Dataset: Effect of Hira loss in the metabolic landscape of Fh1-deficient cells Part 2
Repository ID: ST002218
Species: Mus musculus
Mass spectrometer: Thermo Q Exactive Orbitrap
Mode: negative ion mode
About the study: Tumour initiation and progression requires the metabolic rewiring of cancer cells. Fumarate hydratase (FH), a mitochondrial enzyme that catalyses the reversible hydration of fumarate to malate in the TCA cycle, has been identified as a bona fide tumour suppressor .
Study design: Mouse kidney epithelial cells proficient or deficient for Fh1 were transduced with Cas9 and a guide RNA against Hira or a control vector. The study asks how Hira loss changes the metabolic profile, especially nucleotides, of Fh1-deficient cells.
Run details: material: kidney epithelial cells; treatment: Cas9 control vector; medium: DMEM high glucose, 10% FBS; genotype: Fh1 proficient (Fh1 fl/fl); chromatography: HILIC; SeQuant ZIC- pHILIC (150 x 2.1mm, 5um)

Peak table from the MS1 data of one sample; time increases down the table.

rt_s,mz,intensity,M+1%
807,140.966,9.2e4,-
808,352.968,2.2e5,-
808,264.952,1.1e5,-
808,359.050,9.5e4,-
810,78.959,1.0e6,-
810,133.014,6.8e5,-
810,85.030,5.2e5,-
810,334.958,2.0e5,-
810,292.914,1.9e5,-
811,94.981,9.1e5,-
811,129.019,7.1e5,-
811,176.926,5.4e5,-
811,266.900,4.2e5,-
811,465.982,3.2e5,-
811,359.041,2.0e5,-
811,412.871,1.2e5,-
812,78.959,8.2e5,-
812,98.025,7.8e5,-
812,112.052,4.2e5,-
812,314.896,3.0e5,-
812,625.939,2.1e5,19
812,254.904,2.0e5,-
812,336.868,1.1e5,-
812,229.047,1.1e5,-
812,404.044,9.7e4,-
812,723.907,8.9e4,-
814,247.057,4.8e5,9
814,195.927,3.8e5,-
814,98.964,3.3e5,-
814,176.917,3.1e5,-
814,603.958,2.8e5,-
814,314.877,1.7e5,-
814,314.886,1.5e5,-
814,406.015,1.5e5,-
814,345.025,1.2e5,-
814,113.036,1.0e5,-
815,216.919,4.1e5,-
815,97.959,3.4e5,-
815,308.048,2.4e5,-
815,118.942,1.9e5,-
815,336.859,1.8e5,-
815,218.905,1.1e5,-
815,336.878,9.7e4,-
816,85.030,7.3e5,5
816,101.024,4.5e5,-
816,196.885,3.9e5,-
816,174.937,2.0e5,-
817,111.009,5.4e5,-
817,126.031,2.2e5,-
820,352.959,1.3e5,-
820,370.969,9.7e4,-
821,88.040,4.2e5,-
821,134.895,1.5e5,-
821,294.862,1.1e5,-
821,624.901,9.7e4,-
821,97.041,9.4e4,-
821,185.118,8.7e4,-
821,300.950,8.5e4,-
822,98.025,7.5e5,-
822,87.009,4.8e5,-
822,678.916,1.4e5,-
822,542.932,9.7e4,-
824,580.939,9.8e5,12
824,504.929,9.6e5,28
824,602.922,7.4e5,-
824,402.995,6.5e5,11
824,504.946,2.2e5,-
824,244.997,1.6e5,-
824,493.947,1.6e5,31
824,798.869,9.7e4,-
825,170.997,5.5e5,-
825,154.966,4.8e5,-
825,251.962,4.5e5,21
825,700.894,2.5e5,-
825,520.908,9.7e4,-
825,388.935,8.1e4,-
826,442.017,9.5e5,12
826,372.985,2.4e5,-
826,290.968,2.1e5,-
826,539.994,8.6e4,-
827,197.895,1.9e5,-
827,199.134,9.1e4,-
827,194.900,8.4e4,-
829,178.884,2.0e5,-
829,722.878,1.3e5,-
829,135.082,1.1e5,-
829,158.926,8.9e4,-
830,275.018,3.2e5,-
830,372.995,8.2e4,-
830,624.890,8.2e4,-
831,78.959,6.4e5,-
831,604.071,4.6e5,17
831,288.987,1.8e5,-
833,80.965,2.9e5,-
833,377.013,1.3e5,-
834,89.024,1.0e6,-
834,85.030,5.1e5,-
835,412.883,2.6e5,-
835,282.962,1.3e5,-
835,180.067,9.0e4,-
